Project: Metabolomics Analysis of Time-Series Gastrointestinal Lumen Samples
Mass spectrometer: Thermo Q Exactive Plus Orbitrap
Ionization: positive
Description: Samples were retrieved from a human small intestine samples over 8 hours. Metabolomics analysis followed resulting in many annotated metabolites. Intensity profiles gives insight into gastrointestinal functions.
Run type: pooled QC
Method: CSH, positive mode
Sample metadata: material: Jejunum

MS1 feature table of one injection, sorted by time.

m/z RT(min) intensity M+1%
214.068 7.24 2.0e5 -
412.855 7.24 1.4e5 -
836.662 7.26 9.0e5 49
804.550 7.26 2.5e5 -
676.867 7.26 1.6e5 -
214.033 7.27 7.6e5 12
209.202 7.27 1.5e5 -
198.178 7.29 3.0e5 -
698.258 7.29 2.5e5 53
214.113 7.29 1.7e5 -
196.181 7.29 1.5e5 -
621.488 7.29 1.4e5 -
846.706 7.30 2.6e5 59
868.689 7.31 5.2e5 52
605.514 7.31 4.3e5 36
278.895 7.33 1.8e5 -
196.181 7.33 1.7e5 -
680.706 7.34 3.1e5 52
214.068 7.34 2.0e5 -
139.124 7.35 7.2e5 -
593.601 7.35 6.8e5 49
214.145 7.35 6.3e5 -
626.575 7.35 5.7e5 61
529.464 7.35 5.3e5 29
671.526 7.35 5.1e5 53
647.504 7.35 4.7e5 45
694.602 7.35 4.0e5 41
666.570 7.35 3.8e5 52
615.582 7.35 3.4e5 47
694.721 7.35 3.1e5 45
638.659 7.35 3.0e5 39
654.606 7.35 2.1e5 -
591.537 7.35 1.7e5 -
214.118 7.36 1.4e5 -
198.197 7.37 1.5e5 -
159.027 7.38 1.4e5 -
214.106 7.39 5.0e5 -
788.607 7.39 2.5e5 -
657.546 7.40 3.1e5 50
398.899 7.40 1.6e5 -
